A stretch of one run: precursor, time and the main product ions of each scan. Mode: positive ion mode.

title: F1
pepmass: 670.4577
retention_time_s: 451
Ion m/z  Rel. Int.
89.0604  23
117.0944  13
133.0856  100
134.0901  12
159.1016  11
177.1140  56
184.0684  13
219.1331  11
221.1378  38
225.2570  12
227.1275  11
283.1760  21
289.1583  11
311.2928  19
312.3007  12
333.1860  12
371.2339  13
377.2128  21
413.2847  12
421.2383  20
657.3736  17
668.4655  15

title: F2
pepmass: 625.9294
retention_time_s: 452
Ion m/z  Rel. Int.
89.0613  26
133.0875  60
134.0924  11
177.1122  65
221.1417  20
239.1517  9
265.1641  8
283.1758  13
331.1713  8
333.1901  20
377.2148  27
394.9614  8
415.9696  8
421.2427  12
476.9948  8
478.9926  8
541.0102  21
613.3438  13
622.0294  16
623.0311  100
624.0348  33
624.4290  8

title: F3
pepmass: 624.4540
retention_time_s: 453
Ion m/z  Rel. Int.
89.0608  4
133.0864  8
177.1117  5
331.9522  2
377.2176  3
393.9686  5
413.9779  2
415.9724  3
455.9876  3
475.9943  5
477.9891  5
540.0070  15
541.0089  2
558.0165  5
622.0297  100

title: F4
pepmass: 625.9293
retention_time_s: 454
Ion m/z  Rel. Int.
107.0867  6
121.1030  9
125.0990  6
131.0880  6
133.0871  19
135.1172  7
147.1183  7
149.1312  8
165.1266  7
177.1134  9
184.0757  11
333.1831  7
377.2065  7
437.2194  9
477.9947  7
478.9922  6
541.0081  17
542.0125  7
622.0236  19
623.0306  100
623.4046  15
624.0319  39

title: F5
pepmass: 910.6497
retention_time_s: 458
Ion m/z  Rel. Int.
173.1547  1
174.1573  1
509.3475  1
910.6509  100

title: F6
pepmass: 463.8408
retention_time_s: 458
Ion m/z  Rel. Int.
84.0601  36
115.1125  77
117.0874  41
131.0796  38
132.9719  45
133.1028  36
136.1295  36
149.0578  36
173.1536  100
181.0840  39
207.0986  55
209.0865  37
255.1516  41
271.1910  62
305.2065  35
312.2289  46
327.7451  35
332.2091  38
369.2573  74
389.2472  46
429.2752  36
448.2939  41

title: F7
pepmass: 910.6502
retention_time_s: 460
Ion m/z  Rel. Int.
115.1134  1
133.1051  1
173.1543  1
207.1388  1
211.0966  1
330.2737  1
381.2911  1
523.3616  3
545.3532  1
907.5447  1
907.5897  1
907.6723  1
908.5328  1
908.5802  1
910.6511  100

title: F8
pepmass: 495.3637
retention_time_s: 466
Ion m/z  Rel. Int.
115.0795  43
123.0841  51
123.1150  51
149.1381  65
159.1326  47
173.1567  77
184.0736  76
200.1425  47
257.2631  47
314.2791  43
315.2060  44
327.1794  57
369.2646  55
371.2458  41
372.2575  43
381.2786  100
427.3101  61
429.2827  68
445.3131  48
459.3651  51
486.3407  48
493.3265  57

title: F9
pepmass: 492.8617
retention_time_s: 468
Ion m/z  Rel. Int.
81.0701  21
115.1130  44
117.0911  54
173.1530  100
199.1696  26
231.2008  19
233.1742  28
289.2448  18
311.2187  29
369.2600  26
371.2403  56
372.2424  24
387.2681  28
389.2527  21
427.2975  29
429.2802  42
430.2742  18
445.3123  31
447.2963  18
487.3225  24

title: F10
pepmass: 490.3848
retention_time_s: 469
Ion m/z  Rel. Int.
117.0924  100
139.0752  41
159.1350  30
173.1538  87
174.1601  32
175.1339  61
231.1962  25
233.1743  35
255.1543  33
273.1622  39
311.2155  62
311.2866  23
316.2356  22
329.1924  22
349.2569  28
369.2624  59
371.2372  22
387.2782  27
427.3008  43
429.2820  75
445.3128  30
487.3237  45

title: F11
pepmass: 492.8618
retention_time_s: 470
Ion m/z  Rel. Int.
115.1128  37
117.0910  29
155.0690  12
173.1555  100
175.1310  19
233.1771  13
311.2224  16
331.2086  15
369.2634  26
371.2407  22
389.2519  16
427.3052  18
429.2800  28
430.2878  14
447.2940  13
448.2988  13
449.2891  12
464.3336  13
487.3206  12

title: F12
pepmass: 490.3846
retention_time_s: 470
Ion m/z  Rel. Int.
115.0744  30
115.1113  53
117.0921  100
118.0955  27
135.1184  26
159.1375  24
173.1540  96
175.1342  44
231.1940  53
251.1907  25
255.1545  25
273.1661  30
311.2233  26
311.2962  49
369.2595  73
371.2402  78
387.2349  24
427.3061  33
429.2796  50
445.3175  56
485.6732  23
487.3322  36

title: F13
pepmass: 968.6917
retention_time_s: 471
Ion m/z  Rel. Int.
173.1531  1
231.1947  1
232.1990  1
964.6271  2
964.7372  1
965.6285  1
965.7390  1
966.6243  1
966.8919  1
968.6934  100

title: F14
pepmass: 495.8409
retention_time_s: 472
Ion m/z  Rel. Int.
111.0793  8
116.1199  9
137.0567  10
149.0358  8
171.1037  8
176.1259  8
184.0734  9
205.1170  13
212.2340  9
271.1613  10
311.2196  11
311.2905  14
354.2428  8
387.2685  10
389.2524  10
390.1960  8
390.2534  8
429.2856  9
447.3055  10
487.3333  10
493.3398  9
495.8389  100

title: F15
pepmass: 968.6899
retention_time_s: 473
Ion m/z  Rel. Int.
96.0791  4
117.0790  4
123.0442  7
149.1346  5
191.1073  5
222.0849  5
231.1348  5
250.2144  5
309.1783  5
311.2944  9
312.2989  7
349.1598  5
437.3534  5
463.2654  5
657.4955  5
686.4326  5
965.5279  5
965.6200  5
965.6625  7
966.5520  5
966.6425  8
968.6869  100

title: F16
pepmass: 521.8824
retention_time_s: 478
Ion m/z  Rel. Int.
101.0732  25
115.1135  65
117.0673  22
117.0918  100
133.0888  36
173.1530  73
174.1573  20
177.1152  32
231.1958  27
311.2184  20
313.2104  20
333.1906  22
371.2371  37
377.2189  31
388.2700  21
421.2451  21
427.2965  35
429.2874  22
485.3435  30
487.3242  25
501.3413  22
519.3522  41

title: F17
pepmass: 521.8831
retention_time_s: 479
Ion m/z  Rel. Int.
89.0608  20
115.1131  53
117.0928  64
133.0879  42
173.1533  100
174.1595  23
175.1344  24
231.1970  27
233.1761  24
333.1896  18
369.2621  31
371.2390  35
387.2746  21
421.2460  21
427.3047  34
447.2949  24
485.3471  23
487.3261  20
503.3599  22

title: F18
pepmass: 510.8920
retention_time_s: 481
Ion m/z  Rel. Int.
99.0830  21
115.0791  26
115.1130  30
117.0919  51
167.1081  17
173.1534  100
174.1591  21
175.1317  23
231.1946  14
233.1758  15
311.2255  17
313.2023  12
369.2588  34
371.2386  27
377.2087  13
388.2769  12
389.2427  13
427.3036  23
429.2765  14
443.2924  13
485.3435  17
503.3557  15

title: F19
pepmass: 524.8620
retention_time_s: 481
Ion m/z  Rel. Int.
115.1121  4
117.0937  4
173.1551  6
174.1568  2
209.1187  2
231.1991  2
311.2193  2
313.1944  2
369.2595  3
371.2399  3
387.2709  4
427.3019  2
429.2829  3
445.3154  2
447.2914  2
485.3505  2
487.3222  3
501.3325  2
505.3315  3
522.6007  5
524.8624  100

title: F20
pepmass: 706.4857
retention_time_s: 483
Ion m/z  Rel. Int.
87.0461  15
89.0613  41
117.0928  23
131.0716  15
133.0868  99
144.0786  16
175.0984  14
177.1134  100
178.1169  14
188.1034  22
199.1254  18
221.1377  20
239.1499  14
283.1758  30
333.1867  26
341.3404  17
377.2177  49
419.2219  16
421.2443  19
557.4005  13
703.4967  17
704.4989  14

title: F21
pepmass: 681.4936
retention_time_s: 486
Ion m/z  Rel. Int.
89.0621  13
111.0851  12
115.0783  14
133.0895  19
157.0833  11
175.0993  14
197.0769  10
383.2131  12
437.2065  12
439.2038  13
467.3168  11
491.3311  18
495.2675  61
496.2625  23
505.3475  12
551.3304  44
607.3989  31
663.4570  21
665.4624  14
678.4622  19
679.4388  100
681.4846  21

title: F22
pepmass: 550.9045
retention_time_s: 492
Ion m/z  Rel. Int.
115.1133  43
117.0913  64
133.0872  19
173.1541  100
174.1580  15
175.1341  18
231.1958  24
233.1736  20
311.2181  22
333.1862  11
369.2602  34
371.2419  22
387.2715  19
389.2508  16
427.3041  20
429.2832  23
445.3109  15
447.2923  18
485.3427  15
487.3259  14
505.3342  20

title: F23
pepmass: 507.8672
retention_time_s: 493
Ion m/z  Rel. Int.
89.0613  51
124.0820  13
133.0877  100
159.0998  13
177.1105  39
239.1495  13
309.1889  15
333.1931  50
375.2003  15
377.2152  37
385.2513  15
393.2170  14
419.2309  15
421.2393  32
429.2693  13
437.2302  16
457.3120  17
469.3577  21
470.3510  15
479.2567  14
481.2585  49
482.2592  23

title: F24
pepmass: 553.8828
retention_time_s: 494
Ion m/z  Rel. Int.
115.1112  2
117.0885  2
173.1532  6
311.2164  3
313.1996  3
369.2596  3
371.2406  2
389.2480  3
427.2990  2
429.2764  3
445.3142  2
447.2980  2
485.3432  2
486.3448  2
488.3244  3
503.3522  2
505.3307  2
550.6311  3
551.3953  2
551.6270  3
553.8826  100

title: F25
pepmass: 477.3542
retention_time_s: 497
Ion m/z  Rel. Int.
107.0873  5
111.1192  5
121.1037  7
123.1172  5
124.0834  4
125.0654  4
125.0975  8
155.0170  5
157.0892  13
191.1687  5
201.1326  6
207.1044  6
223.0952  6
228.0872  5
301.1369  7
362.1931  4
477.3522  100

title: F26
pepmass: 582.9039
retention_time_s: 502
Ion m/z  Rel. Int.
115.1125  2
117.0913  2
173.1537  5
231.1966  1
311.2182  2
369.2610  2
371.2410  2
387.2715  1
389.2504  1
427.3033  1
429.2812  2
445.3146  1
487.3250  1
505.3365  1
563.3762  1
582.9040  100

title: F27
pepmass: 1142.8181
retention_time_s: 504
Ion m/z  Rel. Int.
115.1130  3
116.1178  1
123.1194  1
173.1555  6
174.1588  2
176.1393  1
231.1961  1
232.1994  2
291.2279  1
307.2489  1
477.3517  2
479.3604  2
481.2419  1
483.2536  1
485.3553  1
1137.8529  1
1138.7588  1
1138.8494  2
1139.8613  3
1140.8220  1
1140.9281  1
1142.8165  100

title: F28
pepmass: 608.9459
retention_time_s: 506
Ion m/z  Rel. Int.
101.0741  27
105.0692  28
115.1137  71
117.0925  98
167.1056  38
173.1530  100
183.1173  28
195.0897  31
231.1952  48
233.1714  34
262.2503  59
277.2125  26
293.1759  25
311.2159  26
371.2399  27
387.2837  24
411.3667  26
427.3082  24
429.2826  24
563.3715  28
606.4501  35
607.4442  45

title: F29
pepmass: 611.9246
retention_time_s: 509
Ion m/z  Rel. Int.
115.1129  3
117.0922  1
173.1544  5
174.1571  1
231.1955  2
311.2195  2
313.1993  1
369.2617  2
371.2407  2
387.2709  1
389.2495  1
427.3027  1
429.2822  2
445.3140  1
485.3450  1
487.3236  1
503.3569  1
505.3328  1
543.3868  1
563.3777  1
611.9247  100

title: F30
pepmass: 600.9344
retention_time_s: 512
Ion m/z  Rel. Int.
115.0770  15
115.1134  77
117.0923  57
118.0959  14
173.1548  100
174.1572  22
175.1349  28
231.1966  16
233.1733  34
291.2161  12
311.2188  19
313.2003  13
345.2054  16
369.2597  36
371.2390  49
427.3025  22
429.2803  19
445.3128  16
485.3443  21
487.3218  21
543.3862  15
561.3909  12

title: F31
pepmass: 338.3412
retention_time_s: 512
Ion m/z  Rel. Int.
88.0769  100
93.0698  44
97.1008  56
98.9839  47
114.0930  53
115.1329  44
121.1026  54
161.0905  44
166.9743  54
171.1195  50
185.8883  49
213.1142  47
235.1247  54
270.3161  51
281.1420  53
284.2929  46
296.1453  34
296.2830  50
310.2972  46
338.3371  65

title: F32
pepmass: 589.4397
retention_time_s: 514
Ion m/z  Rel. Int.
121.0708  40
139.0751  41
141.1258  42
211.0665  51
233.1812  49
235.1302  37
248.1649  42
263.1611  100
273.0337  37
279.1486  40
305.1698  42
307.1925  70
317.1666  59
329.1561  37
329.2400  60
400.7756  37
411.3636  45
530.4690  41
558.0092  59
587.3877  64
587.4363  42
587.5469  67

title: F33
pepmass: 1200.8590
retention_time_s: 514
Ion m/z  Rel. Int.
115.1160  3
116.1178  3
173.1154  2
173.1538  11
175.1588  3
231.2012  3
232.2024  2
343.2315  2
454.2614  2
571.2279  2
633.5143  2
645.4696  2
955.6318  2
1196.9238  6
1197.6498  2
1197.8090  3
1197.9033  2
1198.0640  2
1198.7870  3
1198.8320  4
1199.0925  3
1200.8594  100

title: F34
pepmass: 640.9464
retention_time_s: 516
Ion m/z  Rel. Int.
115.1137  4
117.0926  2
173.1543  9
174.1566  3
231.1961  3
311.2194  4
329.2281  2
369.2602  7
371.2425  4
387.2708  3
427.3016  3
429.2856  6
430.2790  2
445.3142  4
485.3423  3
486.3433  2
503.3516  3
563.3721  2
601.4251  2
619.4316  2
621.4179  3
640.9450  100

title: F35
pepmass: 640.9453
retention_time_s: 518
Ion m/z  Rel. Int.
115.1129  2
117.0920  2
173.1540  7
174.1576  1
231.1937  2
255.1566  1
311.2197  1
369.2623  2
371.2396  3
387.2720  2
427.3006  1
429.2822  3
430.2884  1
445.3138  2
447.2932  1
485.3429  1
503.3507  1
543.3876  1
561.3979  1
601.4276  1
621.4196  1
640.9449  100

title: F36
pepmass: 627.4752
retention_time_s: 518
Ion m/z  Rel. Int.
115.1131  68
116.1141  11
117.0921  49
173.1543  100
174.1562  10
175.1330  23
231.1971  36
232.1999  11
233.1749  20
311.2173  13
333.1676  9
369.2592  17
371.2408  36
429.2809  16
445.3128  13
485.3466  13
487.3249  15
503.3589  8
543.3866  9
544.3947  8
561.4007  8
601.4290  10

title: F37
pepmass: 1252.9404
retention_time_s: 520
Ion m/z  Rel. Int.
99.0798  3
101.0959  2
115.0761  3
115.1133  42
116.1152  2
117.0928  23
135.1038  2
157.1233  2
159.1392  6
173.1543  100
174.1572  11
175.1343  8
231.1951  31
232.1989  6
233.1764  15
247.1956  2
289.2349  10
291.2195  4
309.2258  2
347.2784  3
349.2593  3
1252.9418  46

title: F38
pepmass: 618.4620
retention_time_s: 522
Ion m/z  Rel. Int.
125.9922  11
165.1035  9
175.1344  10
197.0820  10
227.1275  9
268.9858  14
311.9479  9
331.9537  17
333.1679  19
351.9597  17
363.2137  11
393.9713  37
395.9668  11
410.3566  13
413.9812  15
415.9775  16
455.9922  25
457.9831  17
475.9935  34
477.9897  23
540.0074  100
558.0170  34

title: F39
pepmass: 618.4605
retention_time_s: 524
Ion m/z  Rel. Int.
125.0905  10
125.9917  10
133.1005  11
211.0927  12
227.9897  9
290.9319  15
291.9434  13
331.9497  14
333.1666  85
334.1701  12
335.1773  13
335.2227  10
393.9717  14
413.9780  9
455.9844  23
475.9942  14
477.9919  40
540.0045  100
558.0165  28
615.4363  10
615.5720  12
616.4904  13

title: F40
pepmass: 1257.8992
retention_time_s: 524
Ion m/z  Rel. Int.
115.1121  11
117.0824  7
159.1431  5
173.1541  11
174.1552  9
231.1973  15
234.1786  7
239.1261  6
247.1841  7
283.3199  5
313.2714  7
411.3497  6
455.2895  5
493.3472  7
589.3854  5
647.4752  6
747.1098  5
1252.9446  5
1254.9526  11
1255.7191  8
1255.9742  16
1257.8958  100

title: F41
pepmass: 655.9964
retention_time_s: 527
Ion m/z  Rel. Int.
115.0758  7
115.1130  30
117.0925  47
157.1237  6
173.1540  100
174.1592  10
175.1344  20
231.1970  20
233.1753  41
311.2212  11
343.2250  6
369.2613  20
371.2427  8
387.2703  10
401.2200  7
427.3050  7
429.2841  13
445.3142  7
485.3481  6
487.3279  7
561.3937  7
601.4226  10

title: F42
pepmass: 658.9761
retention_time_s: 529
Ion m/z  Rel. Int.
115.1134  43
117.0924  45
173.1544  100
174.1569  16
175.1337  20
231.1950  13
233.1746  21
255.1567  8
289.2375  6
311.2191  14
313.1981  8
369.2606  16
371.2415  18
387.2720  11
427.3011  7
429.2840  12
445.3146  10
485.3419  11
487.3255  13
543.3859  11
561.3954  7
601.4283  7

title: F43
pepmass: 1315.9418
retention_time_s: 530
Ion m/z  Rel. Int.
99.0851  3
115.0688  2
115.1119  6
117.0931  4
159.1351  2
173.1535  10
174.1570  6
175.1569  2
177.1582  2
195.1007  2
231.1936  3
289.2352  3
293.1889  2
399.1948  3
433.3208  2
476.9009  2
1310.9802  5
1311.9924  6
1312.8993  2
1312.9883  4
1313.9968  3
1315.9396  100

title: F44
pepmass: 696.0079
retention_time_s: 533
Ion m/z  Rel. Int.
115.1131  35
117.0923  32
137.0972  26
167.1039  37
173.1543  100
174.1589  41
175.1345  38
231.1994  47
233.1731  60
371.2446  38
389.2531  26
438.2935  32
438.7955  28
447.2924  33
582.4010  32
622.4164  27
622.7643  34
629.4370  26
669.9645  27
670.4620  37
693.4924  75
694.4874  50

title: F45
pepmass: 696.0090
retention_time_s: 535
Ion m/z  Rel. Int.
115.1127  40
117.0921  37
157.1213  7
173.1535  100
174.1586  19
175.1324  17
231.1959  43
233.1751  30
311.2192  14
347.2780  9
369.2593  15
371.2397  21
387.2706  16
389.2511  9
429.2813  10
445.3132  11
485.3459  9
487.3278  9
543.3814  12
545.3694  8
621.4151  7
679.4610  8

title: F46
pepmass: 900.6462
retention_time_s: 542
Ion m/z  Rel. Int.
115.0751  72
117.0909  100
157.1225  41
173.1549  32
175.1320  84
233.1728  56
291.2191  50
313.1954  29
389.2525  73
447.2912  52
505.3332  59
563.3791  53
621.4194  28
679.4631  28
680.4556  32
737.5006  44
738.5058  28
795.5474  46
854.5855  32
897.6140  28
898.6789  34
900.6494  36

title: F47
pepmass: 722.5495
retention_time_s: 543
Ion m/z  Rel. Int.
115.1130  36
117.0934  32
173.1547  100
174.1572  12
175.1342  20
231.1961  34
233.1741  28
249.2021  9
283.2635  45
284.2643  12
289.2372  10
291.2160  8
309.2289  9
369.2596  15
371.2392  15
411.3575  7
427.2991  8
429.2824  11
485.3472  10
487.3231  13
719.5200  15
720.5373  8

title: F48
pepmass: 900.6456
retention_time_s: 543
Ion m/z  Rel. Int.
87.0465  52
117.0917  100
157.1249  72
173.1542  55
175.1343  85
233.1751  61
255.1570  38
291.2124  41
313.2045  41
371.2318  49
389.2497  58
447.2924  83
505.3381  88
561.3647  44
563.3765  51
621.4146  77
679.4539  77
737.5038  57
795.5467  71
796.5444  44
897.6571  46
900.6495  50

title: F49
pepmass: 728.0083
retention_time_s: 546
Ion m/z  Rel. Int.
115.1130  5
117.0924  2
173.1541  9
174.1575  1
185.1363  3
214.1550  2
231.1956  5
289.2363  2
311.2203  2
347.2791  1
369.2596  2
371.2390  3
387.2727  1
427.3026  1
429.2827  2
445.3152  1
487.3220  2
503.3508  1
543.3848  1
601.4314  1
659.4678  1
728.0088  100

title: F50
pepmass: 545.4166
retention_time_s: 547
Ion m/z  Rel. Int.
167.1080  7
194.1449  7
196.1392  6
199.1675  12
219.1420  6
221.0712  6
227.1318  6
233.1153  100
234.1212  19
252.2126  5
261.1278  9
261.1510  11
263.0995  8
263.1608  97
264.1695  21
265.1665  7
306.1953  6
335.1811  5
345.2897  6
412.1497  5
543.4240  7
545.4160  63

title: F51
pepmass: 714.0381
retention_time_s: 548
Ion m/z  Rel. Int.
115.1130  36
117.0922  36
173.1542  100
174.1572  11
175.1337  21
231.1963  24
233.1759  25
234.1788  9
255.1559  8
289.2328  7
291.2168  7
311.2201  8
313.1989  8
369.2590  16
371.2404  15
387.2678  9
427.3028  10
429.2792  16
445.3126  7
487.3227  12
543.3880  7
675.4630  6

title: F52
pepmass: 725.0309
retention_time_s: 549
Ion m/z  Rel. Int.
115.1129  50
117.0921  41
173.1547  100
174.1579  13
175.1336  13
185.1352  15
214.1555  16
231.1964  40
232.2000  7
233.1752  18
289.2377  9
311.2199  11
313.1994  6
369.2614  10
371.2400  12
387.2712  7
427.3024  9
429.2817  16
445.3131  8
485.3469  6
487.3232  9
543.3868  7

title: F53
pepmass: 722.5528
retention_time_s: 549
Ion m/z  Rel. Int.
115.1130  45
117.0923  29
173.1545  100
174.1575  9
175.1342  17
185.1357  5
214.1558  6
231.1961  33
233.1752  22
289.2378  7
311.2202  6
347.2804  5
369.2600  8
371.2402  11
387.2710  6
427.3031  6
429.2827  11
445.3120  5
485.3447  5
487.3249  5
543.3866  5
679.4617  5

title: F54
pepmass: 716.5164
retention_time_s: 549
Ion m/z  Rel. Int.
115.1130  41
116.1177  7
117.0925  42
173.1542  100
174.1584  10
175.1340  18
231.1952  24
233.1753  21
249.2081  6
311.2200  13
369.2610  12
371.2402  20
387.2709  11
427.3028  7
429.2812  13
445.3107  7
485.3428  8
487.3242  8
503.3569  7
561.4031  6
601.4258  11
659.4722  7

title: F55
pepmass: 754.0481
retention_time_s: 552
Ion m/z  Rel. Int.
101.0994  12
115.1121  53
117.0927  36
173.1550  100
174.1567  31
175.1341  19
185.1320  22
227.1990  51
231.1938  20
233.1755  44
262.2563  15
289.2418  16
311.2148  18
369.2595  28
371.2398  20
387.2663  13
429.2777  13
487.3209  19
543.3821  16
619.4294  15
727.5118  13
751.6028  66

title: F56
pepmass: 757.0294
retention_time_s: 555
Ion m/z  Rel. Int.
115.1132  4
117.0921  2
173.1540  9
174.1569  2
185.1340  1
214.1542  3
231.1954  5
233.1748  1
243.1748  1
289.2379  1
311.2194  2
313.1982  1
347.2779  1
369.2628  2
371.2415  2
387.2715  1
427.3035  1
429.2829  4
445.3141  1
487.3227  2
659.4695  1
757.0298  100

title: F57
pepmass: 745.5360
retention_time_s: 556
Ion m/z  Rel. Int.
115.1122  39
117.0927  41
173.1533  100
174.1586  19
175.1326  22
231.1940  41
233.1741  28
255.1572  10
309.2791  86
310.2822  19
311.2167  17
369.2626  12
371.2399  17
387.2711  9
402.2325  11
429.2822  12
487.3186  11
619.4323  9
741.5550  9
742.5524  15
743.5447  17
745.5248  24

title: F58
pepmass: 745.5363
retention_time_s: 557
Ion m/z  Rel. Int.
115.1129  40
117.0922  52
173.1540  100
174.1586  15
175.1343  13
231.1960  38
232.1978  10
233.1744  25
309.2783  38
310.2815  9
311.2207  17
369.2621  11
371.2395  21
387.2704  13
427.3001  10
429.2819  17
445.3157  9
485.3454  10
487.3244  12
543.3879  8
743.5394  9
745.5311  8

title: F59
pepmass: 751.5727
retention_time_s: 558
Ion m/z  Rel. Int.
115.1130  41
117.0922  29
173.1544  100
174.1580  9
175.1333  19
185.1341  7
214.1556  8
231.1958  37
233.1750  27
255.1560  5
289.2379  9
291.2162  6
311.2192  6
347.2793  6
369.2614  8
371.2396  13
387.2724  6
429.2814  10
485.3449  6
487.3234  7
503.3540  5
543.3865  5

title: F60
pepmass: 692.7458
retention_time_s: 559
Ion m/z  Rel. Int.
117.0936  38
175.1337  31
227.2007  100
228.2057  20
233.1734  24
255.2327  73
371.2348  19
377.2314  24
410.2719  19
438.7843  19
447.2952  24
454.9679  20
496.3252  21
505.3357  41
506.3332  21
525.3469  24
563.3768  31
583.3893  22
621.4086  21
679.4560  37
689.5302  35
690.5334  37

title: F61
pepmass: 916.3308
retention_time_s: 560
Ion m/z  Rel. Int.
99.0827  41
115.0767  52
117.0926  85
157.1230  40
175.1328  100
233.1752  59
380.2471  33
389.2514  56
438.2846  32
447.2906  44
467.3105  30
496.3302  30
505.3304  38
554.3651  51
612.4084  43
621.4155  49
679.4600  31
737.4976  42
795.5449  51
853.5933  57
911.6251  54
913.6619  39

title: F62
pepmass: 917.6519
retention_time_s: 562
Ion m/z  Rel. Int.
115.0770  36
117.0922  61
175.1341  100
233.1744  51
389.2531  71
438.2834  48
438.7903  37
467.3073  48
505.3351  37
525.3502  49
563.3744  45
564.3793  34
583.3917  44
612.4142  64
621.4154  61
670.4566  51
679.4567  49
737.5033  65
795.5381  51
853.5867  48
911.6285  50
915.6775  38

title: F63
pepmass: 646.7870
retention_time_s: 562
Ion m/z  Rel. Int.
115.0751  16
117.0955  23
175.1344  32
219.1360  16
227.1998  100
255.2310  98
256.2302  15
313.1978  21
331.2089  17
359.2250  17
361.2327  71
362.2384  23
389.2494  27
390.2554  26
409.2664  16
447.2973  30
467.8097  16
468.3071  15
505.3272  32
563.3787  40
621.4161  31
644.4778  16

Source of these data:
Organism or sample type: Homo sapiens
Instrument: maXis
Sample: time: clinic visit; extract: methanol 100%; clinical group: transplant recipients, chronic illness; treatment: immunosuppressant therapy after organ transplant; material: hand skin swab; side: Right; method: reverse phase C18, ESI positive, maXis Impact HD
Project: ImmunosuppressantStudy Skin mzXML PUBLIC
